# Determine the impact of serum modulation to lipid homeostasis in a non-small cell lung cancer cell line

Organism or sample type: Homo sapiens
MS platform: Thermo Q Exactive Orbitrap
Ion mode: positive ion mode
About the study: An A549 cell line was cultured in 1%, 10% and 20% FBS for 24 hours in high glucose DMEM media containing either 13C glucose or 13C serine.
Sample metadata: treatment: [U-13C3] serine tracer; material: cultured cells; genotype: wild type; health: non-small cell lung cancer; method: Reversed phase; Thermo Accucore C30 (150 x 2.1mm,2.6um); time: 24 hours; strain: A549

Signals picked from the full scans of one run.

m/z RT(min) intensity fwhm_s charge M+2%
972.248 17.85 1.2e5 2 - -
415.126 17.86 3.1e5 17 - -
931.609 17.86 2.0e5 8 - -
578.125 17.86 1.9e5 19 - -
512.415 17.86 1.5e5 35 - -
579.123 17.86 1.5e5 13 - -
443.340 17.86 1.2e5 14 - -
810.498 17.87 3.2e5 7 - -
910.236 17.87 2.8e5 9 1 -
805.322 17.87 2.6e5 6 - -
838.609 17.87 2.5e5 5 - -
240.109 17.87 2.3e5 33 - -
804.490 17.87 2.3e5 10 - -
813.557 17.87 2.0e5 5 - -
532.492 17.87 1.7e5 6 - -
759.335 17.87 1.7e5 6 - -
812.506 17.87 1.3e5 4 - -
388.393 17.87 1.1e5 18 - -
849.541 17.87 1.1e5 9 - -
248.058 17.87 9.8e4 6 - -
342.107 17.87 9.3e4 6 - -
716.557 17.88 7.0e5 34 - -
497.455 17.88 2.2e5 6 - -
463.129 17.88 2.0e5 48 - -
763.603 17.88 1.9e5 7 - -
798.530 17.88 1.4e5 7 - -
615.449 17.88 9.5e4 7 - -
620.564 17.89 5.8e5 7 1 -
730.581 17.89 2.5e5 3 - -
814.536 17.89 1.0e5 3 - -
588.316 17.89 9.8e4 5 - -
908.236 17.90 4.9e5 14 1 -
812.556 17.90 3.7e5 5 - -
814.559 17.90 2.8e5 4 - -
811.503 17.90 1.7e5 9 - -
550.217 17.90 1.7e5 11 - -
496.274 17.90 1.7e5 9 - -
848.605 17.90 1.4e5 6 - -
999.288 17.90 1.3e5 5 - -
522.596 17.90 1.0e5 9 - -
408.222 17.90 9.3e4 2 - -
740.557 17.91 6.8e5 9 - -
930.603 17.91 3.5e5 10 - -
762.598 17.91 2.7e5 7 - -
638.606 17.91 2.6e5 10 - -
823.541 17.91 2.0e5 14 - -
838.569 17.91 1.8e5 6 - -
358.367 17.91 9.8e4 2 - -
666.637 17.91 9.1e4 10 - -
846.598 17.92 6.6e5 11 - -
739.571 17.92 3.0e5 6 - -
842.566 17.92 1.6e5 10 - -
417.729 17.92 1.6e5 24 - -
329.210 17.92 1.2e5 4 - -
373.097 17.92 1.1e5 11 - -
241.101 17.92 1.1e5 17 - -
769.591 17.93 8.8e4 3 - -
639.609 17.94 1.6e5 7 - -
865.526 17.94 1.5e5 8 - -
587.272 17.95 2.3e5 98 - -
789.544 17.95 2.1e5 10 - -
506.493 17.95 2.0e5 6 - -
799.591 17.95 1.4e5 9 - -
838.509 17.95 1.4e5 6 - -
556.441 17.95 1.2e5 17 - -
763.529 17.96 6.9e5 10 1 -
762.526 17.96 6.9e5 12 - -
880.589 17.96 6.3e5 4 - -
603.534 17.96 4.0e5 9 1 -
847.601 17.96 3.6e5 11 - -
818.427 17.96 2.3e5 34 - -
524.503 17.96 2.2e5 5 - -
760.485 17.96 1.8e5 3 - -
704.594 17.96 1.8e5 5 - -
872.555 17.96 1.7e5 6 1 84
248.058 17.96 1.3e5 25 - -
254.160 17.96 1.1e5 7 - -
740.576 17.96 1.0e5 4 - -
326.128 17.96 9.8e4 6 - -
812.541 17.97 5.5e5 13 - -
674.504 17.97 5.2e5 32 - -
813.546 17.97 5.1e5 5 1 -
637.498 17.97 3.4e5 9 - -
509.503 17.97 2.5e5 10 - -
702.588 17.97 2.0e5 3 - -
819.568 17.97 1.8e5 7 - -
556.172 17.97 1.8e5 13 - -
341.099 17.97 1.3e5 13 - -
378.211 17.97 1.2e5 9 - -
731.603 17.97 1.1e5 7 - -
703.546 17.97 1.1e5 9 - -
751.053 17.97 1.1e5 3 - -
672.490 17.98 2.3e5 18 - -
788.541 17.98 2.2e5 7 - -
360.323 17.98 1.9e5 20 - -
839.512 17.98 1.6e5 7 - -
269.153 17.98 1.3e5 9 - -
868.584 17.98 1.3e5 3 - -
601.518 17.99 6.0e5 7 1 -
712.524 17.99 5.4e5 13 - -
882.596 17.99 3.3e5 13 1 -
225.042 17.99 2.9e5 36 - -
315.195 17.99 1.8e5 18 - -
925.268 17.99 1.7e5 10 - -
864.524 17.99 1.6e5 20 - -
299.200 17.99 1.4e5 8 - -
852.249 17.99 1.4e5 3 - -
923.637 17.99 1.3e5 2 - -
888.441 17.99 1.3e5 13 - -
851.249 17.99 1.3e5 13 - -
223.096 17.99 9.5e4 5 - -
764.518 18.00 6.9e5 9 1 -
787.518 18.00 2.2e5 18 - -
777.232 18.00 1.8e5 37 - -
249.133 18.00 1.5e5 18 - -
470.259 18.00 1.1e5 11 - -
441.393 18.00 1.0e5 7 - -
1341.588 18.01 6.0e5 4 1 21
705.364 18.01 4.0e5 3 - -
297.082 18.01 3.8e5 37 - -
271.168 18.01 3.5e5 11 - -
480.156 18.01 2.9e5 37 - -
716.199 18.01 1.7e5 12 - -
775.051 18.01 1.6e5 3 - -
1000.285 18.01 1.6e5 18 - -
408.222 18.01 1.5e5 7 - -
371.326 18.01 1.4e5 32 - -
429.372 18.01 1.2e5 4 - -
630.509 18.02 4.0e5 6 1 -
509.474 18.02 2.9e5 9 - -
481.442 18.02 2.8e5 9 - -
250.086 18.02 2.7e5 12 - -
848.269 18.02 2.5e5 6 1 38
232.075 18.02 2.4e5 16 - -
658.525 18.02 2.2e5 6 - -
850.249 18.02 2.0e5 11 - -
698.264 18.02 1.9e5 4 - -
348.201 18.02 1.5e5 30 - -
892.588 18.02 1.5e5 6 - -
630.330 18.02 1.5e5 30 - -
844.225 18.02 1.5e5 11 - -
841.568 18.02 1.5e5 10 - -
355.367 18.02 1.4e5 19 - -
522.507 18.02 1.3e5 24 - -
531.407 18.02 1.3e5 9 - -
290.159 18.02 1.1e5 3 - -
240.231 18.02 9.8e4 5 - -
720.365 18.03 6.0e5 4 1 -
379.237 18.03 4.5e5 33 - -
778.572 18.03 4.5e5 9 1 -
769.593 18.03 3.5e5 11 1 -
266.159 18.03 2.2e5 37 - -
701.333 18.03 2.0e5 4 - -
537.505 18.03 1.7e5 6 - -
285.184 18.03 1.7e5 10 - -
336.201 18.03 1.6e5 9 - -
366.372 18.03 1.6e5 9 - -
972.248 18.03 1.5e5 14 - -
310.143 18.03 1.4e5 8 - -
301.179 18.03 1.2e5 6 - -
526.500 18.03 1.2e5 9 - -
232.391 18.03 1.1e5 5 - -
368.388 18.04 3.6e5 8 - -
586.306 18.04 2.5e5 33 - -
594.160 18.04 2.4e5 14 - -
559.424 18.04 2.3e5 43 - -
338.144 18.04 1.8e5 31 - -
672.539 18.04 1.7e5 19 - -
654.639 18.04 1.4e5 6 - -
381.297 18.04 1.3e5 4 - -
350.325 18.04 1.1e5 15 - -
790.742 18.05 7.5e5 5 1 -
404.388 18.05 4.1e5 5 1 -
713.527 18.05 2.8e5 10 - -
786.482 18.05 2.5e5 5 - -
780.212 18.05 1.8e5 10 - -
1036.263 18.05 1.6e5 5 - -
777.070 18.05 1.5e5 5 - -
477.477 18.05 1.3e5 12 - -
367.268 18.05 1.3e5 16 - -
261.087 18.05 7.2e5 7 - -
778.537 18.05 3.4e5 7 1 -
385.273 18.05 2.0e5 9 - -
380.240 18.05 1.7e5 14 - -
550.628 18.05 1.4e5 13 - -
888.637 18.05 1.4e5 6 - -
884.614 18.05 1.3e5 4 - -
285.100 18.05 1.2e5 6 - -
508.281 18.05 1.1e5 3 - -
313.179 18.05 1.0e5 5 - -
656.524 18.06 7.2e5 6 1 -
859.329 18.06 1.8e5 7 - -
338.216 18.06 1.7e5 23 - -
428.409 18.06 1.3e5 11 - -
372.318 18.06 1.2e5 11 - -
757.592 18.06 1.1e5 7 - -
397.237 18.06 9.5e4 5 - -
608.511 18.07 2.9e5 9 - -
837.534 18.07 2.9e5 9 - -
633.524 18.07 1.9e5 8 - -
836.538 18.07 1.9e5 20 - -
299.061 18.08 3.8e5 35 - -
792.489 18.08 3.7e5 9 1 -
419.314 18.08 1.7e5 28 - -
373.097 18.08 1.3e5 3 - -
554.532 18.08 1.1e5 7 - -
388.393 18.08 1.1e5 7 - -
797.527 18.09 5.4e5 6 1 -
281.050 18.09 2.2e5 34 - -
411.382 18.09 1.4e5 21 - -
505.508 18.09 1.3e5 12 - -
925.269 18.09 1.3e5 6 1 -
318.190 18.09 1.2e5 9 - -
1339.778 18.10 5.7e5 6 1 30
538.162 18.11 1.7e5 8 - -
678.506 18.11 1.7e5 6 - -
826.509 18.11 1.4e5 12 - -
814.534 18.11 1.3e5 7 - -
762.559 18.12 1.7e5 6 - -
1380.007 18.12 1.6e5 9 - -
840.586 18.12 1.5e5 12 - -
757.545 18.12 1.5e5 4 - -
691.510 18.12 1.4e5 7 - -
578.521 18.12 1.3e5 5 - -
771.068 18.12 1.1e5 6 - -
721.505 18.13 6.0e5 7 - -
736.543 18.13 5.1e5 7 1 -
873.621 18.13 4.2e5 6 1 -
1325.896 18.13 3.1e5 2 1 -
1347.880 18.13 2.8e5 7 1 -
551.308 18.13 2.7e5 6 - -
623.309 18.13 2.3e5 42 - -
707.492 18.13 2.0e5 5 - -
251.046 18.13 1.8e5 6 - -
495.235 18.13 1.6e5 4 - -
984.623 18.13 1.5e5 6 - -
556.441 18.13 1.4e5 18 - -
341.099 18.13 1.2e5 10 - -
1396.002 18.13 1.1e5 5 - -
769.583 18.14 6.6e5 7 - -
744.581 18.14 6.2e5 8 - -
670.186 18.14 4.0e5 8 1 47
911.283 18.14 3.8e5 7 1 -
731.492 18.14 2.8e5 6 - -
439.202 18.14 2.5e5 7 - -
383.140 18.14 2.2e5 6 - -
736.607 18.14 2.2e5 14 1 -
596.566 18.14 2.1e5 5 - -
694.495 18.14 2.0e5 8 - -
667.448 18.14 2.0e5 7 - -
763.559 18.14 1.8e5 13 - -
868.588 18.14 1.7e5 5 - -
911.560 18.14 1.7e5 7 - -
799.592 18.14 1.6e5 5 - -
233.036 18.14 1.5e5 5 - -
468.388 18.14 1.4e5 3 - -
906.257 18.14 8.7e4 6 - -
824.606 18.15 5.2e5 14 - -
819.571 18.15 5.0e5 7 - -
646.581 18.15 4.7e5 5 1 -
1370.955 18.15 4.6e5 5 1 -
629.550 18.15 4.5e5 6 1 -
726.462 18.15 2.9e5 7 1 -
255.100 18.15 2.4e5 29 - -
807.636 18.15 1.8e5 10 - -
712.337 18.15 1.7e5 27 - -
1379.003 18.15 1.5e5 7 - -
831.591 18.15 1.1e5 6 - -
556.296 18.15 9.8e4 5 - -
983.619 18.16 4.8e5 9 - -
648.496 18.16 3.2e5 6 - -
650.643 18.16 2.3e5 9 - -
889.578 18.16 2.2e5 5 1 -
778.589 18.16 1.8e5 9 - -
722.526 18.16 1.6e5 6 - -
417.729 18.16 1.6e5 5 - -
561.560 18.16 1.3e5 5 - -
428.409 18.16 1.3e5 8 - -
804.529 18.16 1.3e5 5 - -
1000.786 18.17 5.0e5 7 1 -
930.605 18.17 4.8e5 6 1 -
1355.002 18.17 2.0e5 5 - -
651.534 18.17 2.0e5 4 - -
338.216 18.17 1.6e5 17 - -
714.541 18.18 6.9e5 9 1 -
563.503 18.18 2.4e5 5 - -
389.111 18.18 2.2e5 36 - -
812.507 18.18 2.1e5 5 - -
653.550 18.18 1.5e5 5 - -
888.442 18.18 1.5e5 12 - -
1381.014 18.18 1.5e5 5 - -
628.537 18.18 1.4e5 9 - -
604.346 18.18 1.1e5 5 - -
778.229 18.18 1.1e5 5 - -
789.559 18.19 5.4e5 10 - -
530.477 18.19 4.0e5 6 - -
739.543 18.19 3.2e5 18 - -
908.612 18.19 2.7e5 7 - -
844.580 18.19 2.0e5 11 1 -
726.503 18.19 1.6e5 3 - -
704.211 18.19 1.5e5 13 - -
858.278 18.19 1.5e5 8 - -
804.489 18.19 1.3e5 13 - -
825.609 18.20 1.6e5 7 - -
223.096 18.20 8.9e4 3 - -
568.534 18.21 3.3e5 6 1 -
535.433 18.21 2.0e5 5 - -
611.616 18.21 1.6e5 6 - -
495.440 18.21 1.6e5 7 - -
762.600 18.21 1.4e5 5 - -
577.125 18.21 1.2e5 5 - -
249.133 18.21 1.2e5 11 - -
612.162 18.21 1.0e5 3 - -
580.602 18.22 4.4e5 8 1 -
589.518 18.22 3.8e5 6 1 -
752.519 18.22 3.1e5 5 1 -
563.576 18.22 2.6e5 8 1 -
677.520 18.22 1.4e5 5 - -
531.481 18.22 1.3e5 4 - -
696.492 18.23 3.7e5 5 - -
1157.010 18.23 2.2e5 6 - -
533.492 18.23 2.1e5 5 - -
886.631 18.24 6.0e5 23 1 -
630.331 18.24 1.6e5 4 - -
891.299 18.24 6.4e5 5 1 -
874.273 18.24 3.1e5 5 1 -
780.632 18.24 2.8e5 9 1 -
1398.025 18.24 2.3e5 10 - -
1386.972 18.24 2.0e5 5 1 -
285.242 18.24 1.4e5 3 - -
757.593 18.24 1.3e5 9 - -
936.646 18.24 1.2e5 9 - -
531.407 18.24 1.1e5 6 - -
848.613 18.25 6.5e5 15 1 -
610.612 18.25 3.1e5 7 - -
849.290 18.25 2.2e5 3 3 -
1158.014 18.25 1.9e5 5 - -
848.554 18.25 1.6e5 15 - -
733.610 18.25 1.5e5 7 - -
311.257 18.25 1.4e5 6 - -
844.223 18.25 1.4e5 8 - -
285.184 18.25 1.3e5 12 - -
532.438 18.25 1.1e5 5 - -
556.493 18.26 6.6e5 6 1 -
554.176 18.26 5.1e5 544 1 29
561.448 18.26 1.7e5 6 - -
790.589 18.26 1.7e5 11 - -
521.455 18.26 1.4e5 6 - -
776.519 18.26 1.3e5 6 - -
373.097 18.26 1.3e5 12 - -
913.649 18.26 1.2e5 3 - -
380.241 18.26 1.1e5 10 - -
563.533 18.26 8.9e4 7 - -
361.273 18.27 6.9e5 7 1 -
364.260 18.27 5.7e5 6 1 -
484.281 18.27 5.7e5 7 1 -
762.483 18.27 4.3e5 7 1 -
613.517 18.27 2.6e5 6 1 -
962.624 18.27 1.7e5 8 1 -
549.534 18.27 1.4e5 10 - -
552.273 18.27 1.3e5 12 - -
1036.260 18.27 1.2e5 5 - -
388.393 18.27 1.2e5 7 - -
253.276 18.27 9.2e4 3 - -
266.283 18.28 1.7e5 6 - -
972.248 18.28 1.4e5 7 - -
1100.272 18.28 1.4e5 6 - -
538.144 18.28 8.6e4 3 - -
521.503 18.29 3.5e5 32 - -
481.443 18.29 1.4e5 11 - -
330.278 18.29 1.3e5 4 - -
778.525 18.29 1.2e5 4 - -
786.607 18.30 5.5e5 3 - -
723.660 18.30 2.7e5 6 - -
861.666 18.30 2.3e5 6 1 56
632.523 18.30 1.9e5 3 - -
765.558 18.30 1.7e5 8 - -
371.326 18.30 1.5e5 10 - -
788.498 18.30 1.5e5 5 - -
840.626 18.30 1.3e5 3 - -
417.729 18.30 1.2e5 9 - -
906.672 18.30 1.1e5 3 - -
673.491 18.30 1.0e5 5 - -
1164.285 18.30 1.0e5 7 - -
966.316 18.31 2.6e5 6 1 68
781.574 18.31 2.1e5 9 - -
336.310 18.31 1.6e5 14 - -
477.477 18.31 1.5e5 13 - -
342.107 18.31 1.1e5 10 - -
762.542 18.32 4.8e5 5 1 -
779.552 18.32 4.3e5 17 - -
587.550 18.32 3.4e5 4 1 -
782.604 18.32 1.8e5 5 - -
630.331 18.32 1.6e5 7 - -
906.259 18.32 1.3e5 3 1 -
858.597 18.33 6.0e5 6 1 -
721.612 18.33 5.6e5 7 1 -
940.680 18.33 5.1e5 6 1 -
582.508 18.33 3.1e5 5 - -
359.027 18.33 1.6e5 13 - -
